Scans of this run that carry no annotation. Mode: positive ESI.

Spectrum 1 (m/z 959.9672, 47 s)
321.148=14
340.919=10
374.160=17
384.955=11
385.840=15
418.970=19
438.953=13
458.978=7
477.938=17
481.144=13
567.213=11
570.077=10
601.914=13
672.597=12
731.126=11
741.768=7
789.986=14
826.037=22
844.015=8
844.991=10
865.108=13
912.602=10
939.541=7
948.895=10
958.006=77
959.960=100

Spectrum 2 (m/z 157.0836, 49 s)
97.032=100
125.007=99
129.981=74
139.109=73

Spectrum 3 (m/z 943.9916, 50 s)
188.069=6
337.200=6
430.956=4
439.000=3
469.796=4
495.107=4
508.926=4
581.199=4
624.092=3
657.978=4
669.045=3
672.244=4
705.010=4
762.987=6
789.988=5
796.836=2
902.003=5
943.999=100

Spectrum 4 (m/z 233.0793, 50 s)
117.997=23
125.986=17
214.887=22
217.103=30
217.147=30
217.193=9
233.080=100

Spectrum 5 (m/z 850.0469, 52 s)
175.990=2
234.978=2
247.917=2
247.940=4
249.150=3
249.894=3
256.969=2
269.929=2
344.948=2
379.046=2
391.935=3
409.005=3
436.006=3
449.505=2
461.959=3
501.178=2
543.963=6
561.964=2
563.959=6
564.942=3
623.153=2
655.985=2
675.974=8
676.977=5
715.992=2
808.001=100
808.999=16
809.998=6
821.226=2
850.042=41

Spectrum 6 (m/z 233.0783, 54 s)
123.079=10
147.074=15
205.037=8
207.058=14
215.053=26
215.092=14
215.123=11
233.074=100

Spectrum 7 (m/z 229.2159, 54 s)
85.101=57
95.084=58
103.073=43
118.948=60
149.059=83
183.115=100
187.173=40
211.101=28

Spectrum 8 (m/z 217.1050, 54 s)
113.064=9
125.990=5
163.074=14
181.091=13
199.091=8
217.106=100

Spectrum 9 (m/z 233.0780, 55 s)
144.097=5
179.086=12
209.953=13
214.816=9
233.080=100

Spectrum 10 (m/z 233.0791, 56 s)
95.081=12
111.044=8
141.054=10
199.100=8
214.093=4
216.122=7
217.139=8
233.081=100

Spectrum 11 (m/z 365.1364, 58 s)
139.965=13
189.053=12
197.031=17
197.171=4
205.089=11
215.055=16
233.075=3
239.073=13
240.047=13
247.088=26
274.139=17
283.161=3
297.116=19
307.333=8
319.161=13
322.122=16
337.170=9
341.181=16
342.175=11
359.235=13
359.268=20
365.140=100

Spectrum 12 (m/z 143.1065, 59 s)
84.042=30
99.088=19
125.097=50
125.989=19
143.109=100

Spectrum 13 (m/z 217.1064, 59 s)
97.098=10
111.080=14
115.077=12
158.081=9
163.031=14
172.130=5
181.096=11
199.119=9
201.116=16
217.104=100

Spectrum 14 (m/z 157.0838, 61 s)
94.065=5
110.070=7
116.978=7
125.006=12
129.983=15
157.083=100

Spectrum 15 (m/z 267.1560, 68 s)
97.103=16
153.091=8
165.180=4
173.123=15
203.998=13
207.054=12
209.076=9
209.108=13
224.985=9
233.227=21
243.052=15
248.139=14
251.199=14
251.241=11
267.159=100

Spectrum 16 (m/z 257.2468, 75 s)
103.075=19
107.090=16
111.082=15
113.098=16
151.154=11
155.112=12
157.089=12
166.167=12
178.163=10
179.178=10
189.007=8
197.139=11
199.052=10
203.066=9
215.197=13
221.231=11
223.171=7
237.220=9
238.225=9
239.154=28
257.250=100

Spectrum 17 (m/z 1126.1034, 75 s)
171.059=3
176.978=3
188.071=46
189.076=3
205.097=100
206.102=17
207.071=3
207.090=4
208.069=4
385.084=2
451.947=2
528.534=3
591.351=2
597.107=2
789.993=3
790.973=2
922.008=20
923.004=5
943.991=4
944.037=2
995.976=2

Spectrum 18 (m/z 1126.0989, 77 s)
159.088=3
188.071=43
189.074=14
201.126=4
205.097=100
206.103=6
209.127=4
210.158=4
249.065=2
321.932=5
335.019=3
413.267=4
537.984=3
565.960=3
584.994=3
677.952=2
695.961=4
738.871=2
769.170=3
769.873=3
788.050=3
922.012=48
923.000=8
943.990=6
944.984=3
1087.965=2

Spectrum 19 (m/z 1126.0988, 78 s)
159.092=6
183.101=4
188.071=53
189.070=7
205.067=4
205.098=100
206.096=13
235.113=3
266.037=3
330.968=3
365.978=4
564.705=3
642.019=3
657.981=3
677.976=5
715.901=3
791.156=3
922.006=47
923.040=5
923.996=2
968.221=3
1084.023=3

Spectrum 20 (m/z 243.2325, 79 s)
101.059=4
160.093=14
161.129=13
169.080=11
179.184=15
181.052=20
183.102=43
193.031=13
200.002=14
201.145=3
201.186=13
206.202=14
215.163=9
219.189=8
220.967=10
225.072=27
233.739=4
243.234=100

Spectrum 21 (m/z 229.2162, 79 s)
116.076=23
124.119=10
153.052=16
165.167=21
169.160=12
171.203=12
183.116=25
186.980=15
211.088=14
211.210=11
213.091=5
229.217=100

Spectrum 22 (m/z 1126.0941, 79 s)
159.098=3
170.061=3
188.069=27
189.073=10
204.057=2
205.098=100
206.106=6
206.164=2
232.921=2
270.915=2
273.116=2
319.915=3
324.120=2
331.968=2
341.157=2
418.147=2
789.985=3
922.010=40
923.023=8

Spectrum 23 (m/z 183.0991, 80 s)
87.044=8
97.062=5
97.970=16
141.956=5
159.969=14
160.972=9
165.094=14
166.087=7
183.101=100

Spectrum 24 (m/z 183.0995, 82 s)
97.970=2
113.963=9
123.044=4
124.035=5
137.059=4
147.118=4
159.868=3
159.969=19
165.085=3
167.104=3
171.098=4
183.100=100

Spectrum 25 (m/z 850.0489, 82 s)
176.105=3
199.093=3
211.942=3
216.949=3
228.918=3
236.961=3
241.003=3
245.934=3
256.962=5
291.729=3
297.930=3
299.927=5
347.982=4
359.934=3
411.951=4
434.959=3
451.944=5
471.964=6
472.930=3
479.174=3
483.925=3
523.961=4
543.138=3
543.960=13
544.969=3
552.026=3
608.943=3
637.962=3
655.989=4
675.984=14
677.012=5
693.996=6
808.003=100
809.004=18
810.009=6
850.044=42

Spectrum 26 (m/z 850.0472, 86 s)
119.979=3
173.986=4
175.986=7
216.950=3
227.079=4
236.950=6
248.916=8
254.974=3
287.998=3
299.927=5
307.996=3
319.935=8
332.997=3
368.977=7
404.977=4
421.092=3
431.960=6
432.946=5
451.954=3
461.994=4
471.969=3
515.966=4
543.953=4
563.964=4
564.974=3
583.978=4
655.973=5
675.979=20
676.986=4
693.963=4
694.008=5
695.982=5
788.012=2
808.001=100
808.991=15
850.048=36

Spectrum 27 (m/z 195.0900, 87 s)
97.103=25
116.008=14
123.052=16
138.100=12
177.123=16
177.159=8
195.090=100

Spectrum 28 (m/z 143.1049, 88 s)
82.934=5
83.085=15
97.096=12
113.961=12
115.088=16
125.096=52
127.041=9
143.107=100

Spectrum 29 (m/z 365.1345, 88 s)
105.033=7
133.987=19
163.077=7
167.073=17
185.080=17
197.025=9
199.200=9
211.144=9
214.028=12
229.029=14
277.100=9
293.187=9
297.174=7
303.079=9
305.128=6
306.214=11
319.157=19
341.181=9
342.176=12
347.202=8
363.168=5
363.204=7
365.138=100

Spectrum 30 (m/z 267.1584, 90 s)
95.083=18
109.081=6
149.129=21
157.123=15
167.114=15
185.119=13
209.071=19
209.118=14
219.935=21
220.913=12
230.214=8
231.137=11
239.150=12
249.091=31
251.090=19
251.236=13
253.042=10
267.155=100

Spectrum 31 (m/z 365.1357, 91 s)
167.070=14
173.042=19
233.097=9
251.145=9
278.127=11
299.185=18
306.213=16
319.151=8
337.196=11
345.177=7
349.241=10
360.176=8
363.177=13
363.209=9
365.138=100

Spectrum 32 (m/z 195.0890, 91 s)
135.043=14
138.064=15
166.124=16
195.086=100

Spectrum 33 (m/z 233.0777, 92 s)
171.948=8
173.985=9
177.130=9
190.134=21
192.136=3
211.000=12
215.988=11
233.080=100

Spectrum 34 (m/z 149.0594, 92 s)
121.096=23
149.058=100

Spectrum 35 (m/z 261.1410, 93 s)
132.105=100
183.066=88
192.112=86
198.108=55
216.077=53
217.079=89
227.170=64
244.089=64

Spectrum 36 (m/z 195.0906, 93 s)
85.021=80
111.113=62
179.111=100
191.000=61

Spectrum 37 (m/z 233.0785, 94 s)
105.071=11
122.060=10
127.074=8
157.080=4
169.081=8
199.177=3
217.112=6
217.976=2
233.079=100

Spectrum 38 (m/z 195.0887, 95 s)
95.084=11
97.991=18
123.031=4
136.077=15
170.973=7
172.977=10
177.040=9
195.091=100

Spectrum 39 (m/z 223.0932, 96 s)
95.085=90
109.100=100
182.995=90
189.079=25
204.098=64
207.205=96

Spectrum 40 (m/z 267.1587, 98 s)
95.087=12
139.069=8
167.075=10
168.097=10
175.104=9
202.044=7
208.055=5
213.125=12
214.113=5
245.115=7
249.110=10
249.154=8
250.129=8
255.007=10
263.081=6
267.155=100

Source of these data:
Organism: Homo sapiens
Instrument: maXis
Preparation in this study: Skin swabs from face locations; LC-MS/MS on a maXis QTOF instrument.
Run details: material: facial skin swab; treatment: Colgate facial cleanser; time: day 1, 4 hours after first use
Project: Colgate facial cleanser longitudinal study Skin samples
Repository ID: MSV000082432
